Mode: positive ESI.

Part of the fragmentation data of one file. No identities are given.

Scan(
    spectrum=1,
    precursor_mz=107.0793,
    mz=np.array([56.058, 79.054, 80.057, 81.064, 97.062, 98.068, 99.074, 107.079]),
    height=np.array([2, 9, 12, 3, 21, 43, 14, 100])
)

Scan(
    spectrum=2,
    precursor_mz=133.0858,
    mz=np.array([86.096, 105.069]),
    height=np.array([100, 13])
)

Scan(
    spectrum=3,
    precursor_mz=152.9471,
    mz=np.array([69.780, 109.959]),
    height=np.array([100, 19])
)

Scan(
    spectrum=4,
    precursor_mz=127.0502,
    mz=np.array([55.037, 57.053, 82.048, 83.032, 85.048, 110.043, 111.027]),
    height=np.array([23, 18, 5, 18, 37, 33, 100])
)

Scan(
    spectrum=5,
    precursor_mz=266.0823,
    mz=np.array([150.035, 161.053, 194.118, 195.122, 266.082]),
    height=np.array([54, 2, 14, 4, 100])
)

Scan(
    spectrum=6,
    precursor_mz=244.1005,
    mz=np.array([69.103, 99.044, 128.053, 181.096, 194.117, 195.087, 196.111, 200.990, 205.899, 226.970]),
    height=np.array([40, 5, 4, 6, 100, 5, 3, 10, 7, 8])
)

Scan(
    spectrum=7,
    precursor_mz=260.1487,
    mz=np.array([61.026, 69.917, 99.044, 108.076, 194.117, 194.943, 195.122, 197.973, 201.077, 260.148]),
    height=np.array([8, 53, 13, 8, 48, 13, 40, 8, 9, 100])
)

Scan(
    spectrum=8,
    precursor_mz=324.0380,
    mz=np.array([81.033, 180.972, 194.118, 195.086, 226.001]),
    height=np.array([9, 5, 88, 6, 100])
)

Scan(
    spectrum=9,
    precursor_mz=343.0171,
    mz=np.array([194.117, 195.087, 244.980, 245.003, 253.993, 262.990, 267.001, 297.010]),
    height=np.array([97, 5, 100, 4, 3, 26, 30, 3])
)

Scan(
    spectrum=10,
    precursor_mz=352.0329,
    mz=np.array([81.033, 144.961, 194.117, 224.986, 226.001, 238.002, 250.001, 253.996, 288.018, 306.028, 324.917]),
    height=np.array([15, 5, 50, 3, 100, 10, 6, 97, 6, 11, 11])
)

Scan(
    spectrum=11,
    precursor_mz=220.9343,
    mz=np.array([71.776, 90.977]),
    height=np.array([4, 100])
)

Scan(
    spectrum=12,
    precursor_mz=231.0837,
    mz=np.array([194.118, 195.088, 195.997, 196.093, 196.134, 231.084]),
    height=np.array([100, 17, 8, 3, 6, 79])
)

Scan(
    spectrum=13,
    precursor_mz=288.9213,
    mz=np.array([90.977, 220.934]),
    height=np.array([100, 5])
)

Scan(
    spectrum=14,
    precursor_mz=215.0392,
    mz=np.array([80.945, 98.956, 116.966, 136.076, 137.079, 142.982, 151.099, 152.103, 156.998, 171.013, 187.008, 194.118, 195.996, 215.040]),
    height=np.array([48, 21, 66, 16, 22, 100, 10, 18, 10, 20, 28, 62, 11, 61])
)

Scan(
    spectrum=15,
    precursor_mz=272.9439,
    mz=np.array([90.977, 195.099]),
    height=np.array([100, 3])
)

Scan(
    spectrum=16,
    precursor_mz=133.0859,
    mz=np.array([65.906, 86.097, 105.070, 106.065]),
    height=np.array([6, 100, 11, 9])
)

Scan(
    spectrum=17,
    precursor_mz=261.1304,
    mz=np.array([71.092, 80.945, 116.966, 165.002, 192.998, 194.117, 195.012, 195.087, 195.122, 195.911, 195.996, 213.024, 239.003, 261.131]),
    height=np.array([10, 20, 51, 6, 30, 68, 27, 28, 7, 7, 10, 11, 21, 100])
)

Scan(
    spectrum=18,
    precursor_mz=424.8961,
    mz=np.array([69.076, 69.103, 82.945, 90.977, 220.934]),
    height=np.array([22, 21, 7, 100, 32])
)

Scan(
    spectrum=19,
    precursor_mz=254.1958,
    mz=np.array([98.984, 116.966, 118.963, 169.997, 194.117, 195.111, 195.995]),
    height=np.array([54, 9, 3, 5, 100, 28, 14])
)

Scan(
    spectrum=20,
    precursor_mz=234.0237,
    mz=np.array([57.070, 80.945, 116.966, 156.998, 168.997, 179.106, 192.997, 194.118, 195.112, 195.909, 196.904, 211.007, 214.914, 224.898]),
    height=np.array([52, 30, 54, 46, 53, 44, 55, 76, 77, 21, 100, 19, 44, 86])
)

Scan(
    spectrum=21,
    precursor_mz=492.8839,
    mz=np.array([70.021, 70.052, 82.945, 90.976, 195.062, 220.934, 464.306]),
    height=np.array([39, 28, 14, 100, 6, 37, 7])
)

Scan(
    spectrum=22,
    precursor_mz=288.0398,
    mz=np.array([75.023, 129.010, 139.006, 141.004, 157.990, 174.961, 176.002, 194.100, 194.118, 195.088, 195.912, 199.030]),
    height=np.array([13, 9, 67, 58, 9, 10, 10, 16, 100, 49, 12, 28])
)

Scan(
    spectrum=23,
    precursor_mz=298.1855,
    mz=np.array([69.888, 70.035, 73.875, 80.945, 92.107, 194.117, 195.088, 195.997]),
    height=np.array([17, 14, 4, 7, 3, 100, 29, 16])
)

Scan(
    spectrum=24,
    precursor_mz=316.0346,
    mz=np.array([157.990, 175.999, 193.181, 194.118, 195.087, 195.912, 195.997, 199.029, 266.873, 281.862]),
    height=np.array([16, 7, 6, 100, 57, 10, 11, 42, 8, 8])
)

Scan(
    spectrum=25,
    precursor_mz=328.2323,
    mz=np.array([89.060, 98.984, 133.085, 194.117, 195.087]),
    height=np.array([23, 100, 10, 7, 5])
)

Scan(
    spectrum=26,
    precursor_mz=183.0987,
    mz=np.array([68.941, 69.092, 183.099]),
    height=np.array([1, 7, 100])
)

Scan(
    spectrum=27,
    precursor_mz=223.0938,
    mz=np.array([70.053, 80.945, 90.976, 98.955, 116.966, 132.958, 139.982, 155.974, 156.997, 177.956, 195.912, 197.028, 199.044, 223.094]),
    height=np.array([14, 14, 12, 4, 21, 4, 6, 7, 22, 5, 5, 6, 6, 100])
)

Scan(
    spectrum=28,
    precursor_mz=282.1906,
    mz=np.array([56.902, 113.132, 116.965, 127.110, 134.096, 193.990, 194.117, 195.063, 195.087, 195.122, 195.912, 195.996, 210.832, 213.920]),
    height=np.array([4, 4, 8, 4, 6, 5, 60, 100, 81, 99, 10, 22, 5, 4])
)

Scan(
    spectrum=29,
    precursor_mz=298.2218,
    mz=np.array([58.972, 89.060, 103.038, 103.076, 144.106, 160.828, 193.991, 194.118, 195.062, 195.104, 195.123, 195.912, 195.997, 196.170]),
    height=np.array([5, 31, 5, 5, 6, 5, 5, 100, 30, 14, 35, 13, 45, 7])
)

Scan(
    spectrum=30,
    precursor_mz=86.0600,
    mz=np.array([59.930, 68.050, 69.034, 69.070, 86.060]),
    height=np.array([1, 1, 10, 16, 100])
)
